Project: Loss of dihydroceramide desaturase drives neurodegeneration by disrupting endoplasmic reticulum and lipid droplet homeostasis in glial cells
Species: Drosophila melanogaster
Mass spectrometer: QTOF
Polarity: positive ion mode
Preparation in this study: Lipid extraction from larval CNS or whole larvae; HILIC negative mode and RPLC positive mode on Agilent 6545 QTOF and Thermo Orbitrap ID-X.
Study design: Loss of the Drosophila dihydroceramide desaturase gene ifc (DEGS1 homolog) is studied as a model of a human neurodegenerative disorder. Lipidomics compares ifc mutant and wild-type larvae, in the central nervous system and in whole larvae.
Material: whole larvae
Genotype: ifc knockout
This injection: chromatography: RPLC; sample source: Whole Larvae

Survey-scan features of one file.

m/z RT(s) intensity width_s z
100.075 90 1.1e4 13 -
196.097 91 2.7e5 8 1
137.059 91 1.6e5 8 -
188.175 91 6.6e4 13 1
83.060 91 3.7e4 10 -
91.054 91 3.6e4 9 -
218.079 91 2.3e4 8 -
234.053 91 2.1e4 8 1
119.049 91 1.5e4 9 -
123.049 91 1.2e4 2 -
156.077 92 4.4e5 12 1
110.071 92 3.4e5 10 1
93.044 92 1.6e4 10 1
82.052 92 1.2e4 12 -
131.128 92 1.1e4 15 -
138.063 95 1.5e4 8 -
154.086 95 4.5e4 8 -
259.134 95 1.4e4 4 -
275.108 95 1.4e4 4 1
130.107 96 1.5e4 3 -
121.064 96 2.3e4 6 -
180.102 96 2.2e4 8 1
317.093 96 2.2e4 8 1
301.119 96 1.8e4 8 1
233.097 97 2.2e4 7 -
416.228 97 1.3e4 7 1
438.210 97 9.9e3 6 1
215.126 98 6.4e5 8 1
231.100 98 2.6e5 8 1
193.144 98 2.4e5 7 1
59.049 98 8.4e4 7 1
117.091 98 6.5e4 7 -
114.091 98 3.9e4 7 -
287.146 98 1.3e4 8 -
57.033 99 1.3e4 7 -
150.112 100 1.8e4 12 -
217.107 103 2.8e4 3 1
289.141 103 2.2e4 4 1
239.089 103 1.0e4 3 -
273.167 104 7.1e4 4 1
251.185 104 4.1e4 4 1
235.154 106 1.0e4 5 1
101.060 106 1.7e4 4 -
298.187 106 1.3e4 26 1
257.136 106 1.1e4 4 1
309.227 107 2.4e4 4 1
326.254 107 1.0e4 4 1
331.209 108 2.0e4 4 1
207.159 110 3.3e4 3 1
163.133 110 2.7e4 3 1
89.060 110 1.0e4 4 -
269.136 111 1.6e5 4 1
285.110 111 7.2e4 4 1
264.181 111 2.6e4 4 -
221.175 111 1.4e4 6 1
113.060 111 2.0e5 5 1
247.154 111 1.8e5 4 1
59.049 111 1.8e4 5 -
117.091 111 1.4e4 4 -
243.157 112 1.6e4 6 1
384.295 112 1.1e4 4 1
316.248 113 3.2e4 4 1
1014.545 115 1.1e4 5 2
360.275 116 3.7e4 4 1
131.070 118 1.3e4 5 1
336.229 120 1.5e5 4 1
261.110 120 1.4e4 4 1
163.075 120 1.0e4 4 1
301.197 122 1.2e4 5 1
279.216 122 9.9e3 3 1
342.262 123 4.0e4 4 1
425.134 124 6.4e4 4 1
445.231 124 3.1e4 5 -
502.242 124 1.5e4 4 1
387.178 124 1.2e5 4 1
404.205 124 1.1e5 4 1
488.299 124 5.8e4 4 1
474.283 124 3.7e4 4 -
431.216 124 3.5e4 4 1
475.282 124 2.0e4 4 1
105.067 124 1.6e4 4 1
460.267 124 1.5e4 4 1
267.120 124 1.1e4 4 1
184.073 126 1.1e4 22 -
386.290 131 2.0e4 9 1
362.244 132 4.5e4 4 1
338.244 134 7.5e4 4 1
350.244 134 3.2e4 5 1
246.243 136 2.9e5 4 1
228.232 136 3.9e4 4 1
583.255 136 1.8e4 4 1
113.060 139 4.3e5 5 1
318.192 139 4.3e5 5 1
301.165 139 1.3e5 4 1
323.147 139 1.0e5 5 1
339.121 139 4.3e4 5 1
402.285 139 1.3e4 5 1
345.202 139 1.1e4 5 1
388.270 139 1.7e4 5 1
344.281 141 2.9e5 4 1
